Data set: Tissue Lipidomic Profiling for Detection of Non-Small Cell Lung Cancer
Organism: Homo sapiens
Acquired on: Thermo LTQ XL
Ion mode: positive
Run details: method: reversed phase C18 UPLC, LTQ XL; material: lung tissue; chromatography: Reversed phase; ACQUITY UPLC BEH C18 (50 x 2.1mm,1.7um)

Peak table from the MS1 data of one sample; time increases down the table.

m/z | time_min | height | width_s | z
135.002 | 17.36 | 2.9e3 | 6 | -
268.103 | 17.36 | 2.8e3 | 10 | -
199.093 | 17.36 | 2.1e3 | 18 | -
1111.648 | 17.36 | 2.0e3 | 9 | -
61.039 | 17.38 | 3.7e4 | 167 | -
84.079 | 17.38 | 1.3e4 | 5 | -
392.291 | 17.38 | 1.3e4 | 24 | -
718.646 | 17.38 | 1.0e4 | 7 | 1
242.177 | 17.38 | 5.4e3 | 6 | -
168.122 | 17.38 | 5.3e3 | 39 | -
432.238 | 17.38 | 2.9e3 | 22 | -
60.430 | 17.38 | 2.5e3 | 23 | -
174.937 | 17.38 | 2.5e3 | 10 | -
142.086 | 17.38 | 1.7e3 | 9 | -
902.804 | 17.39 | 8.0e3 | 12 | -
244.192 | 17.39 | 7.0e3 | 26 | -
96.044 | 17.39 | 6.4e3 | 5 | -
225.151 | 17.39 | 4.5e3 | 14 | -
163.132 | 17.39 | 4.3e3 | 12 | -
201.113 | 17.39 | 3.8e3 | 14 | -
906.758 | 17.39 | 3.2e3 | 11 | -
241.143 | 17.39 | 3.0e3 | 15 | -
1142.276 | 17.39 | 2.2e3 | 5 | -
214.091 | 17.41 | 6.2e3 | 16 | -
228.197 | 17.41 | 3.9e3 | 9 | -
966.861 | 17.41 | 3.8e3 | 5 | -
100.075 | 17.41 | 2.7e3 | 12 | -
315.712 | 17.41 | 2.4e3 | 5 | -
301.144 | 17.43 | 5.1e3 | 7 | -
430.918 | 17.43 | 3.9e3 | 8 | -
618.792 | 17.43 | 3.4e3 | 5 | -
331.339 | 17.43 | 3.1e3 | 51 | -
178.160 | 17.43 | 3.1e3 | 11 | -
197.293 | 17.43 | 2.5e3 | 9 | -
82.944 | 17.43 | 2.5e3 | 12 | -
365.239 | 17.43 | 2.2e3 | 12 | -
111.055 | 17.43 | 1.8e3 | 5 | -
926.814 | 17.44 | 2.4e4 | 11 | 1
953.833 | 17.44 | 7.2e3 | 13 | -
429.718 | 17.44 | 5.3e3 | 5 | -
862.785 | 17.44 | 4.7e3 | 9 | 1
905.753 | 17.44 | 2.9e3 | 14 | -
159.065 | 17.44 | 2.7e3 | 5 | -
744.662 | 17.46 | 9.7e3 | 6 | 1
927.830 | 17.46 | 8.7e3 | 8 | -
199.139 | 17.46 | 6.2e3 | 17 | -
836.767 | 17.46 | 4.6e3 | 9 | -
413.269 | 17.46 | 3.6e3 | 5 | -
260.186 | 17.47 | 2.1e3 | 7 | -
176.108 | 17.49 | 3.7e3 | 17 | -
205.074 | 17.49 | 3.6e3 | 14 | -
1229.782 | 17.49 | 3.2e3 | 10 | -
279.154 | 17.51 | 5.6e3 | 29 | -
107.966 | 17.51 | 3.3e3 | 9 | -
283.835 | 17.51 | 2.1e3 | 15 | -
197.216 | 17.52 | 1.2e4 | 6 | -
218.211 | 17.52 | 3.2e3 | 10 | -
228.167 | 17.52 | 2.7e3 | 12 | -
136.021 | 17.52 | 2.0e3 | 9 | -
121.109 | 17.54 | 4.1e3 | 15 | -
907.770 | 17.54 | 4.0e3 | 12 | 1
72.080 | 17.54 | 3.3e3 | 8 | -
902.815 | 17.55 | 4.9e4 | 8 | 1
121.120 | 17.55 | 2.2e4 | 8 | -
199.143 | 17.55 | 9.3e3 | 12 | -
94.533 | 17.55 | 6.4e3 | 6 | -
123.055 | 17.55 | 4.7e3 | 7 | -
318.299 | 17.55 | 3.8e3 | 23 | -
882.781 | 17.55 | 3.7e3 | 11 | -
97.424 | 17.55 | 3.5e3 | 4 | -
329.287 | 17.55 | 2.9e3 | 11 | -
189.098 | 17.55 | 2.8e3 | 17 | -
60.055 | 17.55 | 2.8e3 | 10 | -
908.803 | 17.55 | 2.5e3 | 12 | -
855.739 | 17.57 | 1.4e4 | 8 | 1
952.830 | 17.57 | 8.9e3 | 14 | -
856.755 | 17.57 | 5.5e3 | 5 | -
101.096 | 17.57 | 5.4e3 | 22 | -
275.277 | 17.57 | 4.6e3 | 17 | -
824.770 | 17.57 | 4.4e3 | 10 | -
132.102 | 17.57 | 4.4e3 | 18 | -
180.101 | 17.57 | 2.8e3 | 32 | -
89.833 | 17.57 | 2.3e3 | 30 | -
1111.656 | 17.57 | 2.1e3 | 9 | -
283.738 | 17.59 | 1.8e4 | 17 | -
881.752 | 17.59 | 1.4e4 | 7 | 1
236.114 | 17.59 | 1.0e4 | 11 | -
274.277 | 17.59 | 8.5e3 | 25 | -
338.334 | 17.59 | 6.2e3 | 12 | -
966.845 | 17.59 | 5.1e3 | 8 | -
442.398 | 17.59 | 4.5e3 | 11 | -
1229.737 | 17.59 | 3.9e3 | 13 | -
60.429 | 17.59 | 3.5e3 | 12 | -
315.707 | 17.59 | 2.8e3 | 8 | -
53.529 | 17.59 | 2.7e3 | 25 | -
68.755 | 17.59 | 2.6e3 | 15 | -
284.294 | 17.59 | 2.1e3 | 6 | -
197.212 | 17.60 | 1.7e4 | 5 | -
928.831 | 17.60 | 9.7e3 | 10 | 1
452.387 | 17.60 | 5.8e3 | 16 | -
